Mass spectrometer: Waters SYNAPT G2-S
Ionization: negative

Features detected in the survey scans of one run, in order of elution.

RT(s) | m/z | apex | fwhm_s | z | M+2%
407 | 285.040 | 1.6e3 | 14 | 1 | -
407 | 178.984 | 1.6e3 | 5 | - | -
407 | 363.217 | 1.0e3 | 6 | - | -
407 | 283.025 | 3.3e2 | 6 | - | -
407 | 225.112 | 2.9e2 | 7 | - | -
407 | 315.179 | 2.9e2 | 7 | - | -
408 | 337.038 | 4.3e3 | 11 | 1 | -
408 | 288.127 | 4.2e3 | 10 | 1 | -
408 | 429.176 | 4.2e3 | 5 | - | -
408 | 363.149 | 1.7e3 | 8 | - | -
408 | 381.192 | 1.2e3 | 7 | - | -
408 | 409.187 | 1.1e3 | 6 | - | -
408 | 383.044 | 8.1e2 | 9 | - | -
408 | 404.175 | 7.4e2 | 7 | - | -
408 | 362.145 | 5.5e2 | 8 | - | -
408 | 441.210 | 4.7e2 | 12 | - | -
408 | 313.166 | 4.4e2 | 9 | - | -
408 | 529.058 | 3.5e2 | 9 | - | -
409 | 415.233 | 3.9e3 | 5 | - | -
409 | 364.997 | 2.9e3 | 14 | - | -
409 | 329.233 | 2.7e3 | 3 | - | -
409 | 257.082 | 2.1e3 | 7 | - | -
409 | 501.322 | 1.2e3 | 8 | - | -
409 | 362.071 | 1.0e3 | 9 | 1 | -
409 | 314.104 | 9.0e2 | 8 | - | -
409 | 323.148 | 8.8e2 | 5 | - | -
409 | 319.028 | 7.8e2 | 7 | - | -
409 | 487.307 | 5.9e2 | 8 | - | -
409 | 306.135 | 3.2e2 | 14 | - | -
409 | 397.186 | 2.9e2 | 16 | - | -
410 | 341.160 | 4.4e3 | 4 | - | -
410 | 429.213 | 3.2e3 | 4 | - | -
410 | 454.154 | 1.4e3 | 6 | - | -
410 | 347.165 | 7.9e2 | 9 | - | -
410 | 377.174 | 5.6e2 | 9 | - | -
410 | 180.912 | 3.2e2 | 42 | - | -
410 | 163.040 | 3.1e2 | 16 | - | -
410 | 495.261 | 2.6e2 | 6 | - | -
411 | 229.144 | 4.6e3 | 4 | - | -
411 | 330.138 | 2.2e3 | 5 | - | -
411 | 269.176 | 1.6e3 | 3 | - | -
411 | 162.023 | 1.3e3 | 5 | - | -
411 | 415.097 | 1.0e3 | 7 | - | -
411 | 294.111 | 1.0e3 | 3 | - | -
411 | 439.198 | 7.0e2 | 3 | - | -
411 | 457.208 | 6.2e2 | 5 | - | -
411 | 317.033 | 5.9e2 | 7 | - | -
411 | 263.129 | 5.7e2 | 10 | - | -
411 | 366.197 | 4.9e2 | 7 | - | -
411 | 957.458 | 4.8e2 | 24 | - | -
411 | 350.164 | 4.7e2 | 5 | - | -
411 | 391.175 | 4.2e2 | 4 | - | -
411 | 383.027 | 4.1e2 | 19 | - | -
411 | 211.134 | 3.8e2 | 5 | - | -
411 | 528.051 | 2.7e2 | 17 | - | -
412 | 407.280 | 4.3e3 | 4 | - | -
412 | 273.077 | 3.5e3 | 9 | 1 | -
412 | 429.249 | 3.3e3 | 4 | - | -
412 | 453.286 | 2.4e3 | 4 | - | -
412 | 515.302 | 2.3e3 | 5 | - | -
412 | 283.119 | 1.7e3 | 16 | 1 | -
412 | 385.087 | 1.4e3 | 7 | 1 | -
412 | 327.108 | 1.3e3 | 16 | 1 | -
412 | 402.169 | 1.2e3 | 6 | 1 | -
412 | 213.022 | 1.1e3 | 10 | - | -
412 | 294.132 | 8.0e2 | 5 | - | -
412 | 449.221 | 7.3e2 | 6 | - | -
412 | 264.126 | 5.9e2 | 7 | - | -
412 | 314.052 | 4.7e2 | 15 | - | -
412 | 519.058 | 3.6e2 | 8 | - | -
412 | 305.129 | 2.7e2 | 5 | - | -
413 | 955.455 | 2.9e3 | 26 | - | -
413 | 431.229 | 1.2e3 | 7 | - | -
413 | 164.071 | 7.4e2 | 10 | - | -
413 | 427.234 | 6.7e2 | 5 | - | -
413 | 666.319 | 5.9e2 | 8 | - | -
413 | 392.991 | 5.2e2 | 10 | - | -
413 | 351.109 | 4.9e2 | 10 | - | -
413 | 181.123 | 3.6e2 | 4 | - | -
413 | 375.016 | 3.1e2 | 5 | - | -
413 | 977.434 | 2.9e2 | 33 | - | -
414 | 331.176 | 2.0e3 | 7 | - | -
414 | 239.165 | 1.9e3 | 4 | - | -
414 | 275.005 | 1.8e3 | 9 | 1 | 21
414 | 283.155 | 1.2e3 | 4 | - | -
414 | 300.126 | 1.1e3 | 5 | - | -
414 | 228.160 | 6.2e2 | 8 | - | -
414 | 368.153 | 5.2e2 | 7 | - | -
414 | 247.100 | 4.4e2 | 26 | - | -
414 | 358.169 | 3.6e2 | 15 | - | -
414 | 392.995 | 2.9e2 | 13 | - | -
415 | 271.155 | 1.3e3 | 6 | - | -
415 | 367.140 | 1.2e3 | 9 | 1 | -
415 | 421.161 | 5.0e2 | 17 | - | -
415 | 527.054 | 4.7e2 | 18 | - | -
415 | 265.109 | 3.3e2 | 18 | - | -
415 | 529.074 | 3.1e2 | 7 | - | -
415 | 281.176 | 2.7e2 | 12 | - | -
417 | 266.139 | 3.1e3 | 7 | 1 | -
417 | 456.169 | 2.3e3 | 8 | 1 | 6
417 | 319.176 | 2.3e3 | 5 | - | -
417 | 956.457 | 1.8e3 | 23 | - | -
417 | 397.060 | 1.4e3 | 8 | 1 | -
417 | 500.226 | 1.2e3 | 10 | 2 | -
417 | 417.211 | 1.2e3 | 5 | - | -
417 | 497.076 | 1.1e3 | 25 | 1 | -
417 | 367.049 | 7.5e2 | 24 | - | -
417 | 262.145 | 6.4e2 | 6 | - | -
417 | 307.117 | 5.9e2 | 13 | - | -
417 | 436.071 | 4.6e2 | 6 | - | -
417 | 471.086 | 3.3e2 | 15 | - | -
418 | 211.097 | 5.8e2 | 5 | - | -
418 | 367.175 | 5.0e2 | 15 | 1 | -
418 | 259.028 | 4.3e2 | 19 | - | -
418 | 222.149 | 3.7e2 | 7 | - | -
418 | 331.159 | 3.2e2 | 7 | - | -
419 | 547.239 | 2.8e3 | 9 | 1 | -
419 | 299.095 | 1.8e3 | 9 | 1 | -
419 | 371.207 | 9.8e2 | 6 | - | -
419 | 407.172 | 6.6e2 | 9 | - | -
419 | 260.989 | 4.3e2 | 14 | - | -
419 | 369.154 | 3.6e2 | 15 | - | -
419 | 544.294 | 2.7e2 | 5 | - | -
420 | 380.992 | 4.6e2 | 13 | - | -
420 | 269.175 | 4.2e2 | 6 | - | -
420 | 245.049 | 4.0e2 | 13 | - | -
420 | 381.027 | 3.9e2 | 26 | - | -
420 | 313.062 | 3.7e2 | 10 | - | -
420 | 301.037 | 3.4e2 | 11 | - | -
420 | 347.186 | 3.3e2 | 10 | - | -
420 | 1053.419 | 3.2e2 | 9 | - | -
420 | 524.261 | 3.0e2 | 9 | - | -
420 | 388.182 | 2.6e2 | 5 | - | -
420 | 957.472 | 2.6e2 | 9 | - | -
421 | 325.165 | 8.3e2 | 5 | - | -
421 | 405.264 | 7.6e2 | 6 | - | -
421 | 602.226 | 6.7e2 | 8 | - | -
421 | 443.230 | 6.3e2 | 8 | - | -
421 | 356.153 | 6.2e2 | 10 | - | -
421 | 163.039 | 4.7e2 | 5 | - | -
421 | 365.033 | 4.0e2 | 6 | - | -
421 | 236.056 | 3.6e2 | 13 | - | -
421 | 390.192 | 3.2e2 | 13 | - | -
421 | 212.003 | 2.7e2 | 4 | - | -
422 | 285.170 | 1.7e3 | 7 | - | -
422 | 301.163 | 9.5e2 | 5 | - | -
422 | 356.157 | 7.0e2 | 8 | - | -
422 | 276.127 | 5.4e2 | 9 | - | -
422 | 261.113 | 2.7e2 | 9 | - | -
422 | 337.164 | 2.6e2 | 8 | - | -
423 | 157.086 | 4.5e3 | 10 | 1 | -
423 | 279.123 | 1.7e3 | 16 | 1 | -
423 | 164.071 | 1.2e3 | 23 | - | -
423 | 241.017 | 1.2e3 | 8 | - | -
423 | 653.260 | 8.4e2 | 4 | - | -
423 | 393.155 | 6.4e2 | 10 | - | -
423 | 183.138 | 4.7e2 | 6 | - | -
423 | 353.197 | 4.4e2 | 7 | - | -
423 | 265.148 | 4.2e2 | 10 | - | -
423 | 471.312 | 4.1e2 | 7 | - | -
424 | 223.170 | 1.8e3 | 4 | - | -
424 | 250.144 | 1.5e3 | 11 | - | -
424 | 347.164 | 1.4e3 | 8 | 1 | -
424 | 181.159 | 1.0e3 | 4 | - | -
424 | 291.072 | 7.9e2 | 3 | - | -
424 | 380.177 | 5.7e2 | 7 | - | -
424 | 317.067 | 5.2e2 | 10 | - | -
424 | 514.079 | 4.7e2 | 13 | - | -
424 | 400.143 | 3.8e2 | 5 | - | -
425 | 256.155 | 1.7e3 | 4 | - | -
425 | 417.211 | 1.2e3 | 6 | - | -
425 | 359.186 | 8.6e2 | 8 | - | -
425 | 380.179 | 8.4e2 | 9 | - | -
425 | 317.070 | 6.1e2 | 10 | - | -
425 | 291.123 | 5.7e2 | 7 | - | -
425 | 499.172 | 3.3e2 | 15 | - | -
425 | 348.148 | 3.2e2 | 7 | - | -
425 | 225.073 | 3.1e2 | 10 | - | -
425 | 147.044 | 3.1e2 | 33 | - | -
425 | 375.159 | 2.8e2 | 9 | - | -
426 | 365.163 | 3.1e3 | 3 | - | -
426 | 549.234 | 1.3e3 | 3 | - | -
426 | 262.108 | 1.3e3 | 6 | - | -
426 | 346.986 | 5.4e2 | 9 | - | -
426 | 130.965 | 3.5e2 | 9 | - | -
427 | 376.996 | 1.7e3 | 7 | - | -
427 | 327.090 | 9.5e2 | 9 | - | -
427 | 297.039 | 6.9e2 | 8 | - | -
429 | 331.177 | 1.3e3 | 6 | - | -
429 | 268.154 | 1.1e3 | 5 | - | -
429 | 116.035 | 1.0e3 | 6 | - | -
429 | 165.128 | 8.9e2 | 6 | - | -
429 | 555.045 | 4.3e2 | 42 | - | -
429 | 329.234 | 3.5e2 | 12 | - | -
429 | 332.152 | 2.9e2 | 6 | - | -
430 | 393.191 | 4.9e3 | 5 | 1 | -
430 | 264.124 | 3.0e3 | 5 | - | -
430 | 501.322 | 2.7e3 | 6 | - | -
430 | 427.070 | 2.6e3 | 7 | 1 | -
430 | 226.146 | 2.3e3 | 7 | - | -
